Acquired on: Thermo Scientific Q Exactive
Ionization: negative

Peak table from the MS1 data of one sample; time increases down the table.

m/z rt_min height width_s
121.039 16.53 8.4e4 6
199.009 16.53 1.5e4 66
119.993 16.53 1.4e4 16
161.036 16.53 1.4e4 18
134.025 16.53 1.4e4 10
78.936 16.55 2.0e4 23
74.033 16.55 1.4e4 11
140.964 16.58 1.2e5 7
118.994 16.58 8.5e4 7
96.939 16.58 8.2e4 7
124.052 16.58 7.0e4 2
120.988 16.58 6.9e4 5
271.228 16.58 6.8e4 4
158.082 16.58 4.0e4 3
299.259 16.58 2.7e4 13
83.001 16.58 2.6e4 71
227.129 16.58 1.7e4 20
154.940 16.59 6.0e4 7
98.974 16.59 5.5e4 3
173.957 16.60 1.4e4 13
155.046 16.61 1.7e4 14
121.039 16.62 5.9e4 11
91.030 16.62 1.5e4 18
119.077 16.63 8.6e4 6
163.025 16.64 2.1e4 74
78.982 16.64 1.5e4 6
140.964 16.65 1.1e5 4
96.939 16.65 7.5e4 4
120.988 16.65 6.4e4 4
154.941 16.65 5.9e4 4
141.071 16.66 1.2e5 6
97.000 16.66 7.9e4 6
121.074 16.66 6.9e4 8
98.974 16.66 5.0e4 4
97.000 16.70 7.9e4 9
119.076 16.70 6.8e4 9
98.974 16.75 4.5e4 9
83.001 16.75 2.1e4 17
315.254 16.75 1.9e4 11
191.092 16.75 1.5e4 79
141.070 16.77 1.2e5 9
155.063 16.78 6.0e4 10
96.939 16.82 7.0e4 14
94.951 16.82 3.7e4 18
141.071 16.85 1.2e5 12
116.973 16.87 1.8e4 38
346.260 16.88 6.7e4 4
98.974 16.88 5.0e4 4
138.067 16.88 1.9e4 5
78.982 16.89 1.4e4 11
391.021 16.90 1.4e5 2
291.027 16.90 1.1e5 2
139.020 16.90 1.1e5 2
123.036 16.90 9.1e4 2
125.036 16.90 7.3e4 4
92.034 16.90 7.2e4 2
105.019 16.90 5.3e4 4
153.017 16.90 4.0e4 4
77.015 16.90 3.9e4 5
148.063 16.90 3.8e4 4
473.218 16.90 3.4e4 4
137.072 16.90 2.3e4 4
104.044 16.90 1.8e4 3
155.046 16.90 1.7e4 5
76.012 16.90 1.7e4 9
255.197 16.90 1.7e4 11
161.036 16.90 1.5e4 4
253.217 16.90 1.5e4 48
301.166 16.90 1.4e4 16
215.129 16.90 1.4e4 61
279.233 16.90 1.4e4 13
97.000 16.92 7.2e4 9
98.974 16.94 4.3e4 4
217.072 16.94 1.7e4 123
181.051 16.94 1.4e4 24
96.939 16.95 7.4e4 3
158.944 16.95 1.6e4 41
155.064 16.98 6.7e4 25
173.957 16.98 1.7e4 19
96.939 16.99 7.2e4 6
78.936 17.00 1.6e4 66
240.947 17.00 1.5e4 97
418.326 17.00 1.4e4 6
224.916 17.01 1.9e4 82
83.050 17.02 1.5e4 9
300.903 17.02 1.5e4 54
98.974 17.03 3.9e4 4
188.905 17.04 4.6e4 145
119.077 17.08 1.1e5 3
97.000 17.08 7.3e4 9
140.986 17.08 2.5e4 84
168.103 17.08 1.9e4 34
255.197 17.08 1.4e4 15
140.963 17.10 1.2e5 12
173.957 17.10 2.0e4 6
118.993 17.11 9.0e4 7
120.988 17.11 7.8e4 13
121.039 17.11 6.9e4 11
152.047 17.11 2.1e4 17
154.087 17.11 1.6e4 35
